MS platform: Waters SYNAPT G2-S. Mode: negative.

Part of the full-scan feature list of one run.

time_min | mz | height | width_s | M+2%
3.36 | 299.023 | 4.9e2 | 28 | -
3.36 | 179.055 | 3.3e2 | 20 | -
3.42 | 269.101 | 1.9e3 | 12 | -
3.42 | 333.138 | 1.9e3 | 25 | -
3.42 | 273.043 | 1.8e3 | 15 | -
3.42 | 159.103 | 1.8e3 | 41 | -
3.42 | 149.061 | 1.6e3 | 12 | -
3.42 | 462.143 | 9.4e2 | 37 | -
3.42 | 461.074 | 6.1e2 | 37 | -
3.42 | 207.103 | 3.9e2 | 40 | -
3.48 | 255.124 | 2.1e3 | 37 | -
3.48 | 307.117 | 2.1e3 | 24 | -
3.48 | 481.133 | 1.7e3 | 20 | -
3.48 | 297.043 | 1.6e3 | 24 | -
3.48 | 251.090 | 1.3e3 | 40 | -
3.48 | 490.171 | 1.1e3 | 28 | -
3.48 | 333.192 | 9.3e2 | 53 | -
3.48 | 224.061 | 5.9e2 | 25 | -
3.48 | 157.087 | 5.7e2 | 35 | -
3.48 | 271.028 | 2.7e2 | 35 | -
3.56 | 232.059 | 7.1e2 | 122 | -
3.56 | 421.108 | 6.4e2 | 20 | -
3.56 | 448.190 | 6.2e2 | 37 | -
3.56 | 287.186 | 4.1e2 | 40 | -
3.62 | 407.191 | 1.9e3 | 17 | -
3.62 | 313.165 | 1.4e3 | 28 | -
3.62 | 267.124 | 1.3e3 | 20 | -
3.62 | 451.121 | 1.3e3 | 45 | -
3.62 | 400.169 | 1.2e3 | 35 | -
3.62 | 409.113 | 1.0e3 | 32 | -
3.62 | 261.075 | 8.9e2 | 25 | -
3.62 | 370.096 | 8.7e2 | 28 | -
3.62 | 313.038 | 6.8e2 | 40 | -
3.62 | 320.152 | 5.2e2 | 40 | -
3.62 | 495.217 | 4.6e2 | 28 | -
3.62 | 446.210 | 3.6e2 | 44 | -
3.69 | 447.205 | 1.7e3 | 28 | -
3.69 | 151.077 | 1.1e3 | 17 | -
3.69 | 163.076 | 4.5e2 | 32 | -
3.75 | 383.098 | 1.8e3 | 28 | -
3.75 | 487.190 | 1.6e3 | 28 | -
3.75 | 455.188 | 1.1e3 | 20 | -
3.75 | 318.137 | 7.3e2 | 28 | -
3.75 | 523.202 | 6.6e2 | 44 | -
3.75 | 287.023 | 4.8e2 | 25 | -
3.75 | 457.170 | 4.6e2 | 45 | -
3.83 | 419.155 | 1.8e3 | 17 | -
3.83 | 217.049 | 1.6e3 | 28 | -
3.83 | 392.182 | 7.1e2 | 32 | -
3.89 | 171.102 | 2.0e3 | 37 | -
3.89 | 407.191 | 1.7e3 | 20 | -
3.89 | 273.006 | 1.1e3 | 17 | -
3.89 | 403.232 | 5.4e2 | 20 | -
3.89 | 515.210 | 4.3e2 | 33 | -
3.89 | 339.142 | 4.2e2 | 118 | -
3.95 | 403.119 | 1.8e3 | 24 | -
3.95 | 393.212 | 1.1e3 | 15 | -
3.95 | 407.136 | 9.9e2 | 25 | -
3.95 | 319.079 | 6.6e2 | 15 | -
3.95 | 311.023 | 6.2e2 | 25 | -
3.95 | 280.117 | 5.8e2 | 32 | -
3.95 | 341.032 | 4.6e2 | 32 | -
3.95 | 241.144 | 4.2e2 | 37 | -
3.95 | 114.935 | 2.9e2 | 37 | -
4.03 | 429.136 | 1.3e3 | 32 | -
4.03 | 381.115 | 1.2e3 | 20 | -
4.03 | 331.078 | 9.5e2 | 45 | -
4.03 | 242.111 | 7.5e2 | 33 | -
4.03 | 547.101 | 6.5e2 | 28 | -
4.03 | 297.133 | 6.3e2 | 37 | -
4.03 | 114.028 | 3.4e2 | 48 | -
4.09 | 541.264 | 1.4e3 | 28 | -
4.09 | 149.061 | 7.4e2 | 37 | -
4.09 | 432.194 | 6.0e2 | 64 | -
4.09 | 131.035 | 4.8e2 | 37 | -
4.09 | 457.206 | 3.3e2 | 48 | -
4.17 | 179.071 | 1.8e3 | 25 | -
4.17 | 295.117 | 1.1e3 | 17 | -
4.17 | 201.023 | 9.4e2 | 25 | -
4.17 | 348.147 | 6.2e2 | 28 | -
4.22 | 485.047 | 6.4e2 | 20 | -
4.30 | 181.087 | 2.1e3 | 40 | -
4.30 | 411.127 | 1.7e3 | 44 | -
4.30 | 249.075 | 1.4e3 | 17 | -
4.30 | 390.148 | 1.0e3 | 32 | -
4.30 | 269.139 | 7.9e2 | 24 | -
4.30 | 270.135 | 3.4e2 | 25 | -
4.36 | 539.248 | 1.6e3 | 37 | -
4.36 | 242.996 | 9.9e2 | 28 | -
4.36 | 317.195 | 5.0e2 | 73 | -
4.42 | 443.154 | 2.0e3 | 15 | -
4.42 | 554.129 | 1.9e3 | 17 | -
4.42 | 421.111 | 1.4e3 | 40 | -
4.42 | 401.179 | 1.4e3 | 28 | -
4.42 | 279.085 | 1.3e3 | 20 | -
4.42 | 297.043 | 1.1e3 | 12 | -
4.42 | 345.053 | 1.1e3 | 12 | -
4.42 | 235.096 | 7.7e2 | 28 | -
4.42 | 356.115 | 7.2e2 | 48 | -
4.42 | 396.112 | 6.6e2 | 23 | -
